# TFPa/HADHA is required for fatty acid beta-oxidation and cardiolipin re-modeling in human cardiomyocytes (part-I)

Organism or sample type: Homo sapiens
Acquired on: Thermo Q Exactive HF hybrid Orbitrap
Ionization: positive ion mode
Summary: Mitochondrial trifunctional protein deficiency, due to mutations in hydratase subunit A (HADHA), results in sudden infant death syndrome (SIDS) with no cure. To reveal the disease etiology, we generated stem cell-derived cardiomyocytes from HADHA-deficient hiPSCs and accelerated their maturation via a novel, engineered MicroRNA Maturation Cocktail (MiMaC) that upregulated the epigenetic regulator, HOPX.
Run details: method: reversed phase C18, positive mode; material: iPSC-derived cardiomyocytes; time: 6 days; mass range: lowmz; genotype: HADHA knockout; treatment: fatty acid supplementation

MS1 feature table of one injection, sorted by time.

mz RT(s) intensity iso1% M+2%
752.7490 671 2.8e5 60 -
865.7621 671 4.8e5 68 -
917.7912 671 3.2e5 - -
135.0837 672 5.7e5 - -
891.7776 672 4.3e5 67 -
265.1436 672 3.8e5 - -
214.1088 672 2.2e5 - -
943.8069 672 1.9e5 - -
368.2703 672 2.7e5 - -
166.0976 672 2.2e5 - -
214.0324 672 2.0e5 - -
369.3521 672 1.2e6 27 -
727.6363 672 5.5e5 58 -
722.6814 673 1.6e6 64 20
987.8355 673 6.9e5 - -
149.0302 673 2.5e5 - -
350.2542 674 2.2e5 - -
214.1017 674 9.9e5 - -
1040.9581 674 3.4e5 79 25
170.0964 674 2.6e5 - -
589.5554 675 1.5e6 42 13
1052.9582 675 2.7e5 - -
304.2085 675 2.5e5 - -
1067.9767 675 2.0e5 - -
961.8196 675 1.9e6 63 27
132.1383 675 1.0e6 - -
1026.9429 675 5.5e5 90 41
988.8382 675 4.8e5 49 -
831.7200 675 1.8e5 - -
868.7813 676 1.8e6 31 8
880.8687 676 1.5e6 67 22
920.9008 676 1.4e6 69 23
819.7805 676 1.4e6 61 18
932.9012 676 1.2e6 72 25
793.7646 676 9.7e5 60 -
551.5033 676 8.1e5 33 -
894.8836 676 7.5e5 54 21
946.9168 676 6.6e5 - -
845.7964 676 4.8e5 64 -
919.8511 676 2.7e5 - -
209.1980 676 2.4e5 - -
893.8747 676 2.4e5 - -
158.1539 676 2.1e5 - -
893.8349 676 4.1e5 - -
857.7366 676 3.1e5 - -
899.7203 676 2.2e5 71 32
663.4542 676 2.1e5 - -
1119.9131 676 1.9e5 - -
892.8725 677 3.5e5 - -
840.8217 677 2.1e5 - -
1008.8948 678 9.7e5 73 34
892.8284 678 7.1e5 - -
947.9201 678 4.5e5 36 -
917.7928 678 4.2e5 65 -
858.7394 678 1.9e5 - -
889.8396 678 1.3e6 44 18
866.8150 678 4.7e5 42 14
918.8466 678 3.8e5 - -
130.1646 678 3.4e5 - -
192.1384 678 3.2e5 - -
566.5586 678 2.0e5 - -
213.2310 678 1.9e5 - -
944.8628 678 1.8e5 45 -
195.1574 679 2.6e5 - -
131.1562 679 2.1e5 - -
1036.9165 679 1.8e5 - -
435.3217 680 3.8e5 - -
213.1910 680 3.0e5 - -
149.0163 680 2.6e5 - -
227.2064 680 2.4e5 - -
324.2168 681 1.0e6 23 -
214.1013 681 9.5e5 - -
214.1087 681 2.4e5 - -
381.2829 681 8.9e5 - -
338.2326 681 7.4e5 - -
225.2092 681 7.1e5 - -
317.1149 681 4.7e5 - -
130.1534 681 2.9e5 - -
149.0168 681 2.8e5 - -
194.1174 681 2.7e5 - -
303.1470 681 2.2e5 - -
218.9198 681 1.8e5 - -
323.1966 682 5.7e5 29 -
226.9513 682 4.6e5 - -
142.0040 682 2.7e5 - -
239.2247 682 2.0e5 - -
450.3579 682 1.8e5 - -
1034.9104 682 4.0e5 89 -
198.1767 682 2.5e5 - -
135.0838 682 5.8e5 - -
1013.8507 682 2.8e5 76 -
206.8939 682 2.1e5 - -
192.0736 682 2.0e5 - -
766.7643 683 2.9e5 46 -
210.0842 683 2.6e5 - -
888.8381 683 1.8e6 - -
579.2928 683 3.4e5 - -
958.9186 683 2.2e5 93 -
187.0575 684 5.3e5 - -
279.1736 684 2.6e5 - -
